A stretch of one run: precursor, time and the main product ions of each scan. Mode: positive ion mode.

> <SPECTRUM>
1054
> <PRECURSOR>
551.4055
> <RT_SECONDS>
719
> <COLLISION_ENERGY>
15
#m/z  int
551.408  100.00
327.077  24.13
491.392  19.02
383.137  18.27
444.302  14.75
251.049  13.51
495.270  12.63
239.085  10.99
495.155  9.81
549.473  9.61
160.027  9.01
439.200  8.83
439.991  8.44
492.395  7.96
499.240  6.90
413.991  6.67
495.256  6.40
440.207  6.08
END

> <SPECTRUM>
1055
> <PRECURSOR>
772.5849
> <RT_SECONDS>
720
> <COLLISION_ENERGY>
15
#m/z  int
184.073  100.00
772.583  60.50
649.512  27.54
292.777  20.08
442.275  19.82
353.207  18.53
758.878  17.76
724.637  16.74
753.406  16.74
625.775  16.22
657.903  15.44
598.624  15.19
316.770  14.93
158.096  14.67
734.925  14.16
392.746  13.90
757.983  13.90
124.997  13.39
END

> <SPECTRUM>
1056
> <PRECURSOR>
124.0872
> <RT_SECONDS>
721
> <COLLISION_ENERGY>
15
#m/z  int
124.086  100.00
94.063  55.57
END

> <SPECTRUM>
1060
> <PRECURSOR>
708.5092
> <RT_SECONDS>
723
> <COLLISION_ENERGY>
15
#m/z  int
495.264  100.00
663.452  64.01
607.388  60.06
551.323  45.87
664.458  42.19
439.201  35.01
551.333  31.91
383.138  26.32
496.266  24.98
608.392  23.18
552.331  20.78
440.206  19.90
665.467  7.79
609.404  7.57
383.146  7.35
599.353  6.85
496.283  6.81
702.171  6.36
END

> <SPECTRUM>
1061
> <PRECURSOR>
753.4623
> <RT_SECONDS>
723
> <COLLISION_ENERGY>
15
#m/z  int
184.073  100.00
607.384  81.57
572.754  72.85
640.387  65.79
343.715  63.15
418.908  61.42
739.119  61.42
690.279  57.89
745.775  56.14
664.411  55.28
381.732  52.64
674.436  52.64
562.032  50.00
549.333  48.25
606.894  48.25
628.386  43.86
175.148  43.00
461.782  43.00
END

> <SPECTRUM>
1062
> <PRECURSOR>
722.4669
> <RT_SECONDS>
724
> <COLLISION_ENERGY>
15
#m/z  int
519.318  100.00
482.294  90.55
657.164  85.86
720.453  72.61
581.105  62.27
539.978  61.32
709.443  58.47
720.490  57.52
638.899  50.00
549.444  49.05
711.091  49.05
431.944  44.33
631.657  44.33
700.827  44.33
373.892  43.40
653.892  42.45
321.192  40.55
568.877  40.55
END

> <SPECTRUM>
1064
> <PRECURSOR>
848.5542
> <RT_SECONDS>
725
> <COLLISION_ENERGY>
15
#m/z  int
848.548  100.00
789.479  48.24
790.479  40.01
848.565  37.18
662.910  23.79
773.277  18.76
184.075  16.47
837.643  15.61
804.135  13.98
794.506  12.72
775.940  12.46
835.872  12.34
805.659  12.08
813.371  11.96
833.797  11.83
833.696  11.71
760.140  10.70
670.409  10.45
END

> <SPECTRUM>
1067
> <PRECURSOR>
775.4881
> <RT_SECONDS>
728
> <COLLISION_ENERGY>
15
#m/z  int
562.744  100.00
593.693  99.12
691.918  86.33
763.119  77.78
716.103  70.07
761.287  60.69
184.074  54.69
569.848  53.86
343.205  51.27
368.878  51.27
438.268  47.85
663.907  47.00
547.331  44.43
628.885  40.16
768.158  39.31
512.103  37.60
742.427  34.18
568.275  33.33
END

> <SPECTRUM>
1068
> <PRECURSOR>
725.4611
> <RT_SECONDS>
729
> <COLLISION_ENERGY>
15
#m/z  int
685.444  100.00
685.427  68.26
686.443  63.72
679.447  55.81
555.017  41.26
432.500  31.74
328.204  26.81
670.326  25.73
725.466  25.71
723.783  25.02
600.049  22.92
583.879  22.57
657.644  21.86
669.664  21.86
567.320  20.45
646.068  20.45
666.489  20.09
512.261  17.63
END

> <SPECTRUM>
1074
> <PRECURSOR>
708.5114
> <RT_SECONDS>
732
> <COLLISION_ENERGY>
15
#m/z  int
495.266  100.00
439.203  82.52
607.393  73.49
663.450  66.65
496.270  48.61
495.256  34.59
383.140  31.91
551.324  29.76
608.387  20.06
552.333  19.37
608.398  18.16
706.625  18.15
658.434  16.22
664.449  14.94
384.140  14.31
609.394  12.82
440.200  12.74
635.398  12.39
END

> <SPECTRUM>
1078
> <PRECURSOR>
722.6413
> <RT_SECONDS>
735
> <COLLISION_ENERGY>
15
#m/z  int
573.778  100.00
685.428  62.94
656.055  60.60
677.439  52.10
581.157  46.07
528.656  44.85
586.196  42.43
526.317  41.21
407.910  37.57
586.349  36.35
616.866  35.77
451.277  34.55
646.421  32.74
515.933  31.52
662.481  29.69
447.268  29.10
638.588  28.49
445.775  27.88
END

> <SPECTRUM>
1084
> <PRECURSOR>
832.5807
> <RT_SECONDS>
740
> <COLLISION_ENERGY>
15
#m/z  int
832.578  100.00
649.511  41.14
773.496  25.17
184.075  17.30
774.508  14.77
773.511  14.29
649.523  14.09
650.525  12.62
651.523  7.92
494.584  7.48
751.796  7.08
650.508  7.02
776.603  5.29
459.304  4.83
729.724  4.76
622.655  4.10
719.874  4.03
674.395  3.97
END

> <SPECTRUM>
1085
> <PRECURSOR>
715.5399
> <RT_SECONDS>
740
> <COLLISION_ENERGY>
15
#m/z  int
715.541  100.00
580.357  19.59
706.433  18.25
590.168  16.71
455.948  15.56
453.030  14.22
652.061  13.26
257.142  11.15
172.108  10.95
503.328  10.38
205.146  9.99
521.852  8.64
222.156  8.26
231.211  8.26
329.196  8.26
59.050  7.88
267.227  7.88
611.376  7.88
END

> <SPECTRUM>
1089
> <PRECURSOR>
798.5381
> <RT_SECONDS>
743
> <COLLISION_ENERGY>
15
#m/z  int
798.536  100.00
739.466  44.48
184.076  27.56
756.978  18.38
86.098  16.88
740.470  16.37
599.491  16.14
577.537  14.00
230.839  13.89
342.328  12.19
635.807  11.07
577.523  10.80
612.897  10.51
737.159  9.94
555.597  9.76
184.070  9.58
732.817  9.38
401.489  9.19
END

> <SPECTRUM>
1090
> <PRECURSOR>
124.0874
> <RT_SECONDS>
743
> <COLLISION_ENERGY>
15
#m/z  int
83.062  100.00
101.600  41.80
50.164  24.19
99.762  24.19
END

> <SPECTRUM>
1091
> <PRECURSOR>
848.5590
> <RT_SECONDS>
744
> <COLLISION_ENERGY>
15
#m/z  int
782.558  100.00
848.560  50.54
789.474  40.09
184.072  22.75
723.484  22.58
578.516  18.58
783.568  18.16
676.738  15.23
790.490  15.14
599.495  13.15
834.766  11.90
599.512  11.48
792.477  11.07
665.488  10.23
721.539  9.81
790.503  9.20
577.533  8.71
375.233  8.56
END

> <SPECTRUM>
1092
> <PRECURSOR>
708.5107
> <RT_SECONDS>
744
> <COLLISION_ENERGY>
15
#m/z  int
495.262  100.00
663.443  64.75
496.271  47.75
552.333  45.39
439.204  45.00
607.393  43.02
383.134  34.33
205.129  29.22
551.334  26.98
440.205  23.68
333.258  18.16
201.090  15.00
664.453  14.73
439.940  14.21
383.147  13.44
607.000  10.66
580.615  9.47
649.579  9.08
END

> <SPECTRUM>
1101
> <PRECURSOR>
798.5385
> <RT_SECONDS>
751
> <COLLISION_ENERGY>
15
#m/z  int
798.535  100.00
739.453  31.88
184.073  24.44
740.474  24.16
739.467  21.08
395.231  17.42
741.471  13.99
672.908  9.08
741.456  8.40
680.952  8.09
737.207  8.09
577.507  7.36
619.465  7.23
584.009  6.99
300.023  6.74
745.101  6.62
597.885  6.50
718.811  6.50
END

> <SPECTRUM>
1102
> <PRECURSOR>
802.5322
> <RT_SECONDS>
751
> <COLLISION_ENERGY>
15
#m/z  int
802.543  100.00
619.464  71.09
802.525  55.96
619.475  50.68
184.075  40.89
743.453  35.99
620.475  29.69
743.469  24.56
524.315  15.58
620.459  12.56
744.455  12.35
146.984  11.88
761.431  10.71
432.523  9.54
744.473  9.46
513.767  8.96
521.555  8.96
313.275  8.92
END

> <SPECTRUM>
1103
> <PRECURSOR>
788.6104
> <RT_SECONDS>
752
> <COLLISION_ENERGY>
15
#m/z  int
184.073  100.00
788.618  20.45
86.096  18.07
185.076  13.88
125.000  12.07
186.076  6.12
466.281  5.64
782.577  5.45
END

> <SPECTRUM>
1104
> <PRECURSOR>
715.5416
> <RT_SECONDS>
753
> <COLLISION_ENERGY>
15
#m/z  int
497.278  100.00
498.285  23.69
715.540  20.65
441.215  14.66
193.159  5.63
559.359  4.91
710.859  4.91
END

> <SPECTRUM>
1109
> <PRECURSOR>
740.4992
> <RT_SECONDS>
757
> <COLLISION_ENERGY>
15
#m/z  int
475.294  100.00
419.236  68.70
363.178  67.04
363.169  55.32
475.806  52.83
419.226  40.14
307.108  39.75
496.311  39.28
718.461  38.65
543.611  35.42
325.176  34.77
251.049  33.50
532.008  33.50
504.804  32.84
578.102  30.27
619.461  30.27
684.504  30.27
695.423  30.27
END

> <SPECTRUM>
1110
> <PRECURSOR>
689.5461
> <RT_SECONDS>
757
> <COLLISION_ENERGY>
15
#m/z  int
689.545  100.00
581.563  2.94
609.337  2.76
588.366  2.03
574.426  1.92
453.258  1.78
483.303  1.78
656.729  1.78
507.345  1.75
640.183  1.68
524.996  1.64
269.247  1.50
468.299  1.47
488.305  1.47
680.433  1.47
600.724  1.40
353.872  1.36
526.301  1.33
END

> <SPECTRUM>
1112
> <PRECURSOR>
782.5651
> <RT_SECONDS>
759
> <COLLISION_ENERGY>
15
#m/z  int
782.565  100.00
184.073  54.44
599.500  26.86
723.492  25.34
724.497  17.87
577.521  14.54
600.508  11.99
146.982  9.45
86.097  8.23
599.513  7.37
578.519  6.35
125.000  4.24
600.492  4.23
601.503  3.12
185.078  2.52
579.524  2.20
END

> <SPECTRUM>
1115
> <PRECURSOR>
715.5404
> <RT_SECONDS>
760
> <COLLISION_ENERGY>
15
#m/z  int
715.541  100.00
646.069  17.68
539.925  17.03
428.263  15.52
707.436  10.56
440.274  10.13
453.265  9.91
184.077  9.70
512.202  9.27
319.229  9.05
578.366  8.62
534.328  7.98
634.898  6.90
692.118  6.68
409.944  6.46
627.373  6.25
235.153  6.03
339.196  6.03
END

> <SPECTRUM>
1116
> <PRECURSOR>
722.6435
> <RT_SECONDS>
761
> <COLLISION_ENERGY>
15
#m/z  int
599.501  100.00
425.253  66.89
600.505  57.71
559.338  53.12
611.330  49.17
532.835  43.92
539.922  42.63
556.318  38.89
153.093  34.74
577.510  34.74
245.153  32.79
621.393  32.13
579.530  30.81
587.035  29.52
445.272  26.88
270.239  26.22
446.264  25.56
472.085  25.56
END

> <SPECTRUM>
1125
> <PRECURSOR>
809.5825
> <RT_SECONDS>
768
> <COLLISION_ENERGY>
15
#m/z  int
184.074  100.00
809.578  29.30
185.077  17.36
86.097  12.16
625.517  11.91
626.518  10.99
749.516  7.34
125.000  7.18
749.497  5.89
751.523  4.06
186.077  4.04
END

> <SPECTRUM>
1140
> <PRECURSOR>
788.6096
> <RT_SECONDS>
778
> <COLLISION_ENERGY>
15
#m/z  int
184.074  100.00
185.077  10.58
788.606  8.36
125.000  7.87
86.097  5.45
186.077  4.47
END

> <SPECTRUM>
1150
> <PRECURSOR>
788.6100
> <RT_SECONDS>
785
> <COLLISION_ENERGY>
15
#m/z  int
184.073  100.00
185.076  16.05
788.603  13.53
788.614  7.26
86.096  6.92
124.999  6.05
125.004  4.66
END

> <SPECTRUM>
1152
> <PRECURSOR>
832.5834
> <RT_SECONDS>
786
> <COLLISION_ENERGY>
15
#m/z  int
184.073  100.00
832.578  51.07
649.512  6.57
86.097  5.76
773.473  4.64
125.002  4.23
650.523  4.23
492.811  4.08
END

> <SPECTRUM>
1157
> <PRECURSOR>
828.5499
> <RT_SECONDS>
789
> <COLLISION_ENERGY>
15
#m/z  int
828.549  100.00
645.484  70.41
769.474  43.38
646.488  31.42
770.479  20.43
623.494  7.42
146.982  7.09
647.490  6.45
771.481  5.16
770.458  3.08
END

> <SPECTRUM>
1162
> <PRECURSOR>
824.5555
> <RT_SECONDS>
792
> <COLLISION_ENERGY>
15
#m/z  int
824.552  100.00
765.481  66.46
766.484  32.62
645.485  22.18
769.478  17.79
767.496  10.92
765.504  10.47
767.478  10.11
641.491  7.24
797.308  5.78
699.058  5.56
273.705  4.83
146.979  4.53
477.798  4.53
431.274  4.24
642.501  4.11
823.014  4.02
729.326  3.73
END

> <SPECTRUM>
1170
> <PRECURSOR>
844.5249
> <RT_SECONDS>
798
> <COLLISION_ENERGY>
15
#m/z  int
844.523  100.00
785.450  53.32
786.450  30.49
787.451  12.50
778.532  8.24
661.471  4.59
595.471  3.98
662.457  3.62
184.075  3.56
173.135  3.25
698.781  3.09
623.502  2.58
838.672  2.56
825.943  2.46
788.449  2.19
835.290  2.17
END

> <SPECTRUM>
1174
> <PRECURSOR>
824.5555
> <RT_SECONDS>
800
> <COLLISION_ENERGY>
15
#m/z  int
824.554  100.00
765.480  42.92
766.486  16.72
767.479  10.69
767.497  7.17
645.486  6.07
769.479  4.86
184.073  4.68
800.933  3.30
766.469  3.25
768.475  2.79
668.398  2.73
818.691  2.53
756.548  2.49
784.047  2.49
819.142  2.38
768.504  2.37
818.229  2.37
END

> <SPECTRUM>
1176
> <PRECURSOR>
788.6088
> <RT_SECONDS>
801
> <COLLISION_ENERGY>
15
#m/z  int
184.074  100.00
788.613  15.06
86.097  12.26
185.077  12.03
124.999  6.17
788.597  5.61
END

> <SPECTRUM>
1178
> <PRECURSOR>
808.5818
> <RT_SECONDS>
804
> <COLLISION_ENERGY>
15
#m/z  int
184.074  100.00
808.582  82.96
625.516  35.40
749.508  21.98
626.519  13.48
750.511  10.45
86.097  9.38
603.535  9.06
146.982  8.26
185.077  7.31
125.000  5.82
627.528  5.64
END

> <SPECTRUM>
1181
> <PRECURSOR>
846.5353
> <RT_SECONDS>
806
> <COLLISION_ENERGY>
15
#m/z  int
846.537  100.00
787.462  56.10
786.454  25.12
788.469  24.37
789.478  14.55
778.539  6.32
663.475  5.12
785.449  4.36
844.522  3.79
790.470  3.24
86.097  3.12
184.075  3.01
595.472  3.01
162.957  2.78
625.517  2.63
780.550  2.51
662.466  2.41
790.498  2.33
END

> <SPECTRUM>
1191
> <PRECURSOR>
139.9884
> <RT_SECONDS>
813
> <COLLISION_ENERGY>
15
#m/z  int
98.962  100.00
100.958  15.97
115.055  13.60
97.971  8.67
99.954  8.21
99.959  6.84
99.009  6.38
END

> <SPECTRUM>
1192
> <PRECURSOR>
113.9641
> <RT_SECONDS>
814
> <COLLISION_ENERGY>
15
#m/z  int
105.946  100.00
71.730  74.02
END

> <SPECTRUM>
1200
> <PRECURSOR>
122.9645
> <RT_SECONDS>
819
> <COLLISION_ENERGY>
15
#m/z  int
87.626  100.00
73.912  15.48
END

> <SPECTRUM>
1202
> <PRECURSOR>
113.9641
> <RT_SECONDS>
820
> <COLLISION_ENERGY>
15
#m/z  int
112.073  100.00
81.077  84.57
58.905  78.81
58.942  72.71
53.040  63.62
106.923  63.62
89.103  60.21
72.938  57.57
77.895  57.57
73.969  49.68
END

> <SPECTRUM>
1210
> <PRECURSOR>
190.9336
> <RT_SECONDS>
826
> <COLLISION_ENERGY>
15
#m/z  int
72.936  100.00
107.051  47.68
135.051  43.07
150.937  35.38
83.942  33.84
109.907  33.84
90.901  30.76
134.893  30.57
153.900  30.57
175.916  27.69
130.968  26.15
132.905  25.93
114.959  25.76
60.981  23.07
108.904  23.07
END

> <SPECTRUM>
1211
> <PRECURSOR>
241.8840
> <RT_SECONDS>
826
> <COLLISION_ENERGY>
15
#m/z  int
172.868  100.00
162.921  72.90
129.877  57.62
144.906  57.62
128.908  47.46
192.181  47.27
140.870  42.36
148.924  40.67
162.910  40.67
204.835  40.67
162.876  37.28
167.919  37.28
169.844  37.28
173.867  37.28
87.960  35.60
202.831  35.60
204.826  35.60
211.827  35.60
END

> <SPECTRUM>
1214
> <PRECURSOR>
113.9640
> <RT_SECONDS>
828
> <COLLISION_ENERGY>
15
#m/z  int
112.039  100.00
107.141  82.62
95.015  69.58
53.962  65.23
57.969  60.89
END

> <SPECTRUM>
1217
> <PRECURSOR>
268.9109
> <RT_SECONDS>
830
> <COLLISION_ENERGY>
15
#m/z  int
187.881  100.00
169.872  96.88
210.882  73.19
184.101  63.43
192.912  57.32
167.921  51.22
172.864  50.00
204.895  48.78
126.951  47.56
170.874  43.90
213.832  43.90
174.872  42.68
171.934  39.01
128.895  37.79
159.892  37.79
199.914  37.79
230.867  36.60
89.999  34.16
END

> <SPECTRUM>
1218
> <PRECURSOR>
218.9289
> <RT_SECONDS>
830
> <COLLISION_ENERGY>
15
#m/z  int
209.879  100.00
128.065  83.94
151.927  55.37
117.059  50.00
132.904  44.65
136.932  42.85
192.891  42.85
206.842  41.06
96.962  39.28
118.925  37.50
140.958  33.94
210.875  33.94
72.938  32.15
135.961  28.56
150.918  28.56
151.863  28.56
139.921  26.78
173.931  26.78
END

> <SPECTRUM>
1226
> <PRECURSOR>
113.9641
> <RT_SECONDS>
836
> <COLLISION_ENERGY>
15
#m/z  int
64.954  100.00
72.936  76.76
70.049  74.41
85.960  34.64
END

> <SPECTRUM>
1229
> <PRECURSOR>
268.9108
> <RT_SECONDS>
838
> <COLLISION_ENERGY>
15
#m/z  int
132.904  100.00
128.872  63.38
190.932  56.45
139.858  49.98
188.862  49.51
130.908  44.56
140.873  43.55
168.866  40.60
173.876  38.62
205.853  38.62
217.881  37.62
163.922  37.52
192.870  37.04
151.922  33.67
153.864  32.67
176.921  32.67
215.834  32.67
139.865  32.06
END

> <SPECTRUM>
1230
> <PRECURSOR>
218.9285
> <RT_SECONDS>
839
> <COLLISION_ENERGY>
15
#m/z  int
217.088  100.00
138.966  75.29
132.904  61.18
115.054  60.01
187.851  57.62
179.911  52.93
151.922  47.07
167.937  47.07
163.051  44.70
147.082  32.93
122.952  28.25
72.936  27.05
143.074  25.88
208.941  24.71
204.835  23.32
96.960  22.35
214.824  22.35
150.914  21.18
END

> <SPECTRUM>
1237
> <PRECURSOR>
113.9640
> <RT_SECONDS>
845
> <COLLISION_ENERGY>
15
#m/z  int
108.838  100.00
87.266  97.41
96.275  89.75
70.019  82.03
99.722  71.78
52.406  66.65
98.832  64.11
61.684  61.52
90.588  61.52
107.341  61.52
88.736  53.08
62.442  48.32
112.438  46.14
59.857  43.58
94.732  41.02
63.280  38.45
99.651  38.45
71.890  38.06
END

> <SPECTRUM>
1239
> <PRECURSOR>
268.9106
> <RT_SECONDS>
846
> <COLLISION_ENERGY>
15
#m/z  int
155.860  100.00
210.882  87.89
239.256  73.39
182.860  60.94
264.797  60.94
213.890  58.45
130.911  53.47
168.926  52.25
140.875  51.76
140.870  49.07
167.862  46.02
138.874  44.78
190.895  44.78
172.860  43.53
223.889  43.53
97.969  42.29
140.885  38.55
189.946  36.06
END

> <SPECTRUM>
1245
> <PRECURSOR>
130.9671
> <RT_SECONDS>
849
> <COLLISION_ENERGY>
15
#m/z  int
90.904  100.00
END

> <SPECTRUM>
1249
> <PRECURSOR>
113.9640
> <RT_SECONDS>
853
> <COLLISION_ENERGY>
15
#m/z  int
99.174  100.00
55.507  62.45
100.955  60.01
87.763  54.30
99.222  51.03
59.909  49.66
101.443  48.56
90.468  45.70
110.614  42.85
76.918  39.99
END

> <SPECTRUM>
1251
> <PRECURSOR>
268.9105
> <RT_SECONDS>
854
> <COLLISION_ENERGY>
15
#m/z  int
192.871  100.00
150.917  63.43
210.880  56.01
95.087  53.91
235.826  48.61
133.912  43.33
211.883  40.16
198.929  39.11
156.161  34.86
214.882  34.86
176.876  30.64
211.869  28.54
200.878  26.42
170.864  25.37
128.871  24.30
172.875  22.19
158.924  21.13
126.105  20.08
END

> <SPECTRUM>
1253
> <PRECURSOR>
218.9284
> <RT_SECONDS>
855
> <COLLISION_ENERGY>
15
#m/z  int
133.911  100.00
132.904  90.48
112.956  82.13
138.966  75.15
151.924  75.15
176.059  69.58
216.084  57.67
178.068  50.10
204.837  45.92
165.051  44.53
111.968  40.09
128.065  38.96
173.080  38.96
152.064  37.57
132.937  36.18
149.932  36.18
163.031  36.18
115.057  33.40
END

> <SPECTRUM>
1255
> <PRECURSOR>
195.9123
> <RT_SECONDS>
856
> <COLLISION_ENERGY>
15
#m/z  int
120.954  100.00
139.876  50.68
164.044  46.66
153.008  42.68
166.862  41.33
71.993  37.13
124.159  32.01
60.064  31.81
67.959  30.66
113.940  30.66
152.050  30.66
90.114  30.42
52.036  29.32
72.043  29.32
73.917  29.32
180.960  29.32
147.108  26.66
128.862  26.59
END

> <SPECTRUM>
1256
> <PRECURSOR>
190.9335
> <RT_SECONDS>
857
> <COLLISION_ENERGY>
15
#m/z  int
132.906  100.00
168.928  98.49
113.965  87.99
138.963  87.99
112.959  60.74
125.958  56.59
135.046  54.49
130.910  52.39
55.937  48.07
122.970  41.89
170.018  39.82
84.072  34.59
127.161  31.42
132.901  29.91
END

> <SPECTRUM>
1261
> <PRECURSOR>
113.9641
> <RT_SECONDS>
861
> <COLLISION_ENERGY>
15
#m/z  int
101.849  100.00
74.029  52.49
90.942  44.19
108.098  43.75
END

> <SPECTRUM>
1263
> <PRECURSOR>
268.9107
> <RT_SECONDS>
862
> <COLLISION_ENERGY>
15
#m/z  int
210.880  100.00
112.960  64.55
138.879  48.66
264.802  43.04
195.917  41.16
166.933  40.23
196.918  40.23
196.878  39.28
198.929  37.52
149.908  34.62
252.953  33.69
228.923  33.52
126.877  31.81
150.918  30.71
93.973  29.96
222.897  29.96
130.908  26.20
139.866  26.20
END

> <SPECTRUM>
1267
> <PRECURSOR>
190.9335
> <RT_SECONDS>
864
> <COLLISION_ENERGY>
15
#m/z  int
132.905  100.00
116.929  51.46
129.936  51.46
150.915  50.00
77.064  41.16
135.044  39.70
110.107  35.30
176.991  33.81
166.120  32.35
57.069  30.88
148.956  27.93
188.241  27.93
85.947  26.46
114.910  25.00
133.927  23.54
113.908  20.59
131.936  20.59
171.064  20.59
END

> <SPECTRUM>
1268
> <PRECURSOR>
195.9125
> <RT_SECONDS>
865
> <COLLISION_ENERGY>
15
#m/z  int
178.056  100.00
120.954  78.42
134.896  64.70
99.091  58.84
181.087  45.09
164.033  44.68
138.960  39.33
138.965  39.14
113.967  37.26
96.960  31.37
132.907  31.37
END

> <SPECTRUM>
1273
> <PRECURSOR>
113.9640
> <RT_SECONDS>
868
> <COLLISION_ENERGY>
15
#m/z  int
98.867  100.00
68.894  78.17
91.049  76.61
71.993  65.97
67.065  42.09
END

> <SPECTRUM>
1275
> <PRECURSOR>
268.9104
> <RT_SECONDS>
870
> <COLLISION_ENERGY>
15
#m/z  int
210.881  100.00
182.938  59.03
220.848  41.80
204.879  39.36
264.794  36.06
155.860  31.15
228.890  30.32
146.906  28.69
185.894  27.05
148.925  26.22
221.898  26.22
213.922  22.95
214.039  22.95
150.915  21.31
175.918  21.31
208.830  21.31
55.934  20.50
194.966  19.68
END

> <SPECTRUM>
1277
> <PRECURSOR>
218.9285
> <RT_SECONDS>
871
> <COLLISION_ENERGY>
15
#m/z  int
148.909  100.00
132.905  80.76
150.916  73.10
130.911  67.29
120.957  65.38
113.965  61.52
128.059  59.62
190.922  59.62
177.046  46.14
192.081  43.97
169.927  43.80
152.922  42.31
55.932  40.38
184.857  38.45
174.922  28.86
END

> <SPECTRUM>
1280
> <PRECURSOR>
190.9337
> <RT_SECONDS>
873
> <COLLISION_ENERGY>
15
#m/z  int
150.915  100.00
132.905  91.02
133.055  73.05
168.925  39.33
150.117  37.08
177.867  28.10
154.057  25.85
117.902  24.72
160.837  23.60
134.905  17.98
135.048  16.86
164.945  16.86
END

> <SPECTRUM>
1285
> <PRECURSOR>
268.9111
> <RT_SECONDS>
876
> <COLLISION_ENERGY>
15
#m/z  int
210.883  100.00
192.873  38.60
87.086  31.86
129.871  31.25
132.904  31.25
228.893  31.25
258.041  26.34
198.931  25.73
240.128  25.73
210.875  25.02
140.117  22.68
220.809  22.68
248.832  22.06
194.875  18.38
211.002  17.77
96.938  16.55
212.026  15.32
131.900  14.71
END

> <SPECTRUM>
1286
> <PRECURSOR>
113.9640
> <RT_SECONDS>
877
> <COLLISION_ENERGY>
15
#m/z  int
102.109  100.00
57.776  64.50
108.505  60.06
END

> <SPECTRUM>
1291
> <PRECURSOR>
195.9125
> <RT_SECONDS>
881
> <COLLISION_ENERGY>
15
#m/z  int
132.137  100.00
120.952  85.50
136.047  70.95
113.933  53.22
104.009  51.61
138.022  43.55
178.222  38.72
154.028  37.08
139.039  33.86
133.910  30.64
166.853  30.64
168.855  30.64
113.963  28.78
161.977  27.32
136.932  25.81
146.911  22.58
END

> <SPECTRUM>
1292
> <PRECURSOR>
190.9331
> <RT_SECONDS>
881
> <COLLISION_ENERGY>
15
#m/z  int
170.920  100.00
132.904  72.90
112.958  60.40
131.924  60.40
150.913  56.25
135.046  54.15
168.931  45.24
168.926  41.92
152.968  41.67
133.042  41.24
72.937  39.58
142.864  32.76
168.970  31.25
END

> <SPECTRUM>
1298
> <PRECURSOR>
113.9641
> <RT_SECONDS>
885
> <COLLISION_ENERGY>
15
#m/z  int
94.376  100.00
91.444  80.76
70.346  76.90
END

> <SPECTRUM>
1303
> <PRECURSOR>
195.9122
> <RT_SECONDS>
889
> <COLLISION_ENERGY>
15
#m/z  int
138.966  100.00
101.121  92.63
120.953  69.78
89.940  68.31
143.926  63.77
181.988  60.74
142.999  59.23
147.947  59.23
133.905  47.07
184.810  45.56
156.973  42.43
72.963  42.26
130.906  39.48
138.952  34.81
75.956  33.40
88.971  33.40
144.906  33.40
159.006  33.40
END

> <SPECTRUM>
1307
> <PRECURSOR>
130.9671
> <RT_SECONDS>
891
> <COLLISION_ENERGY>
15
#m/z  int
113.964  100.00
89.940  54.39
72.938  40.36
70.960  33.15
100.959  31.57
END

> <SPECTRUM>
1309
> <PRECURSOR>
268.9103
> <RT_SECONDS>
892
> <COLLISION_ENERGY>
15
#m/z  int
210.882  100.00
192.872  68.55
199.177  59.57
196.873  58.45
195.167  53.96
183.937  51.71
140.873  50.59
150.911  47.19
58.048  44.95
205.879  43.82
193.087  42.70
225.843  42.70
210.121  37.08
228.889  37.08
108.089  32.59
198.935  32.59
209.885  32.59
247.877  31.47
END

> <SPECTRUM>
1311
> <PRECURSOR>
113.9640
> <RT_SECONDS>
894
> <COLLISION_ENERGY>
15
#m/z  int
96.965  100.00
112.191  43.14
112.053  37.26
END

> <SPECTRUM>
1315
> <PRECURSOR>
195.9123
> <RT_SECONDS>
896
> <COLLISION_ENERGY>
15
#m/z  int
60.020  100.00
172.848  70.75
146.904  64.60
136.051  63.09
120.956  58.45
136.132  50.78
99.914  49.22
138.965  46.14
151.069  46.02
99.125  39.99
134.903  33.84
76.930  29.22
102.931  29.22
168.026  29.22
138.949  27.69
140.959  26.15
89.939  24.61
133.866  24.61
END

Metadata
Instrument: Waters SYNAPT G2-S
